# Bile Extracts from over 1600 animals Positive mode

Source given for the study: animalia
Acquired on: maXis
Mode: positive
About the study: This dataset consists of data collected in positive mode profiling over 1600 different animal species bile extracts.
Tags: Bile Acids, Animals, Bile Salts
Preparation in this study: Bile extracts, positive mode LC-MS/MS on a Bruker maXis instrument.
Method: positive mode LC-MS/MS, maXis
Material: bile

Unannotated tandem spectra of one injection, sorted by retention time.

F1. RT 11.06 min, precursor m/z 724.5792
95.0911	5
134.9963	10
216.9204	6
226.9517	11
270.9721	8
314.9992	8
542.4897	8
656.4979	11
656.5892	100
657.5970	49
658.6013	10
685.3848	15
685.4368	15
686.4345	7

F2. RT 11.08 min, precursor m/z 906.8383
158.9677	9
175.9576	6
226.8802	5
226.9513	100
227.9594	4
294.9363	7
362.9282	33
430.9148	37
498.9084	8

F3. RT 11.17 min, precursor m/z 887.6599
134.9989	10
158.9634	15
176.0585	9
226.9482	35
270.9806	27
294.9333	8
301.2197	6
421.2375	6
430.8944	9
753.5233	6
775.4628	11
775.5422	8
817.5471	10
887.6500	100

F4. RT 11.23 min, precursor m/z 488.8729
135.0034	7
146.9790	12
150.0203	7
158.9638	10
160.0293	5
199.0734	7
216.9228	25
221.0587	7
226.9380	17
321.1429	39
322.1466	7
421.2280	100
422.2321	12
423.2132	5

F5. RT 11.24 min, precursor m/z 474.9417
133.9967	4
134.0160	12
135.0009	100
135.9937	6
136.0086	8
158.9597	4
200.9486	4
268.9965	5
270.9784	14
271.0862	4
472.2986	14

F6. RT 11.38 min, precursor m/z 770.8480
158.9639	23
226.9518	100
294.9363	13
362.9216	14
430.9109	8

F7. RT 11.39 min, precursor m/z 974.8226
158.9642	10
226.9506	100
294.9348	9
362.8823	13
362.9283	30
430.9091	24
498.8241	7
498.9038	10
566.9073	11
905.7250	7
971.2737	17
972.2681	21
973.2285	15
973.2797	30

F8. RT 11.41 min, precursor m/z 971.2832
226.9500	100
270.9820	10
294.9140	8
294.9402	10
299.0648	10
312.0333	7
355.0739	7
356.0722	8
357.0708	10
359.0162	8
362.9327	26
430.9124	40
498.9019	19
971.2850	49

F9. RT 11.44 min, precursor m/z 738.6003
134.9997	8
226.9499	6
270.9929	4
670.4255	5
670.4895	8
670.6111	100
671.6161	47
672.6182	15

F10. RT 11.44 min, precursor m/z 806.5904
135.0033	9
146.9705	4
164.9890	4
184.0728	25
185.0801	4
226.9510	18
270.9826	4
329.0197	4
362.9222	4
619.4718	11
670.5077	12
670.6117	100
671.6153	55
672.6157	16

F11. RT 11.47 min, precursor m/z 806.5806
146.9780	5
184.0724	6
670.6082	100
671.6077	39
672.6176	11

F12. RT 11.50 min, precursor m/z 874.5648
146.9847	5
158.9624	100
226.9511	98
670.6089	30
671.6193	14
672.6143	6

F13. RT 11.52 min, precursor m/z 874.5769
158.9648	100
226.8913	6
226.9517	89
227.9517	6
670.6089	29
671.5555	7
671.6085	11
672.5808	6
802.5430	6

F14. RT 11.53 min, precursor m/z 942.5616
158.9645	30
226.9505	100
227.9590	4
294.9363	12
670.6136	24
671.6091	11
672.6121	4

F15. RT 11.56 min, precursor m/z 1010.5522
158.9648	23
226.9503	100
227.9527	7
294.9440	9
362.9250	4
670.6107	11

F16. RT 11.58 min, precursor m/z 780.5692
134.9935	5
146.9783	15
184.0744	44
185.0826	4
200.9512	4
226.9503	8
421.2328	7
644.3826	5
644.5905	100
645.4858	6
645.6047	55
646.5542	5
646.6038	10
670.5936	5

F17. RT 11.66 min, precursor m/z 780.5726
135.0021	7
146.9843	7
176.0696	5
176.9671	5
184.0709	39
226.9474	18
302.9802	4
595.4363	4
644.5256	28
644.5981	100
645.5203	6
645.6007	44
646.5620	5
646.6128	10

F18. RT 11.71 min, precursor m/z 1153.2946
226.9517	5
355.0672	12
356.0777	5
357.0600	4
359.0244	4
371.0979	8
373.0970	4
431.0827	4
1151.2998	95
1153.2966	100

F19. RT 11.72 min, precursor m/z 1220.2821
467.1072	30
468.1057	19
541.1231	100
542.1193	56
543.1194	49
581.1151	16
615.1365	32
616.1477	24
655.1331	40
657.1246	18
1151.2812	44
1152.2880	40
1153.2845	34
1154.2937	30

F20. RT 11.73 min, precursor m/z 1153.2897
226.9483	4
300.0536	5
355.0699	7
356.0787	4
357.0717	5
373.0919	4
1151.1050	7
1151.2944	91
1153.2866	100

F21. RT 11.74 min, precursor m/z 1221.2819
467.1078	29
468.1069	17
541.1183	100
542.1177	57
543.1213	38
544.1124	21
581.1123	16
615.1361	31
655.1280	32
656.1213	18
1151.2830	33
1152.2832	38
1153.3098	33
1154.2821	27

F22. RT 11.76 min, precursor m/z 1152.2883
297.0840	5
299.0611	9
355.0742	13
356.0599	8
357.0665	9
359.0326	9
371.0991	10
372.1023	5
373.0813	7
429.0887	9
430.0854	7
431.0746	5
445.1268	8
1152.2913	100

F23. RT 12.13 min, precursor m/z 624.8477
158.9630	22
200.9498	9
216.9208	15
218.9201	5
226.9488	26
321.1490	6
415.9576	5
422.2354	5
540.0017	17
541.0177	5
558.0051	9
560.2466	7
622.0272	100
623.0354	22

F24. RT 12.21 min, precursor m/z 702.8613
158.9640	20
184.0715	36
226.9493	100
362.9230	10
430.9091	5

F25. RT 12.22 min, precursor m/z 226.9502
162.9920	100
163.9953	12
164.9589	7
164.9907	58
186.0117	6

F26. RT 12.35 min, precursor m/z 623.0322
289.9400	12
329.9631	13
351.9608	10
393.9711	32
395.9685	11
413.9745	19
415.9636	19
455.9854	29
475.9917	34
477.9831	35
540.0078	82
541.0085	17
558.0206	37
623.0364	100

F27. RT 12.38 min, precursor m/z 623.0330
287.9407	9
289.9359	12
331.9583	16
351.9563	8
393.9718	23
413.9741	14
415.9729	14
455.9884	22
475.9908	26
477.9866	47
540.0070	100
541.0112	10
558.0194	24
623.0292	98

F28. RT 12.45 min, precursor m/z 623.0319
289.9387	9
331.9510	13
351.9608	11
393.9703	24
395.9695	6
413.9736	13
415.9715	17
455.9891	22
475.9929	29
477.9897	37
540.0061	97
541.0098	12
558.0147	37
623.0306	100

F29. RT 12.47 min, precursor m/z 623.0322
289.9418	12
331.9527	16
351.9587	13
393.9700	23
413.9799	15
415.9732	17
455.9875	23
457.9839	10
475.9933	29
477.9926	48
540.0063	100
541.0045	10
558.0167	37
623.0326	89

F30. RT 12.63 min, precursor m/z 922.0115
253.1202	2
301.1448	5
302.1403	4
489.1330	3
523.7374	3
622.0144	5
644.0127	6
677.9799	4
678.9901	3
724.7872	3
743.5349	3
789.9850	4
902.0244	3
922.0197	100

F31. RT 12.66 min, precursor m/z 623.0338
289.9421	9
331.9503	12
351.9605	8
393.9677	28
413.9738	15
415.9704	15
455.9867	19
457.9794	8
475.9931	24
477.9888	39
540.0065	100
541.0045	14
558.0193	32
623.0311	85

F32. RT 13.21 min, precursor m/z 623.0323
289.9440	8
331.9511	12
351.9597	8
393.9709	22
413.9773	16
415.9712	14
455.9883	22
457.9831	7
475.9936	22
477.9884	37
540.0073	100
541.0127	12
558.0190	32
623.0329	86

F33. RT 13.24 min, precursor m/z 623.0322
289.9422	7
331.9529	15
351.9596	9
393.9689	24
413.9772	14
415.9710	17
455.9873	21
457.9845	7
475.9938	25
477.9894	38
540.0060	100
541.0071	11
558.0151	34
623.0319	91

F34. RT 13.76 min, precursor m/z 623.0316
289.9436	5
331.9523	10
351.9598	10
393.9689	22
413.9757	17
415.9733	15
455.9858	18
457.9815	6
475.9933	24
477.9881	38
540.0052	100
541.0096	13
558.0190	34
623.0306	91

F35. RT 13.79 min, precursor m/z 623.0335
289.9438	8
331.9515	14
351.9588	8
393.9694	22
413.9754	13
415.9732	19
455.9883	24
457.9832	7
475.9920	24
477.9897	43
540.0065	100
541.0111	12
558.0182	37
623.0314	90
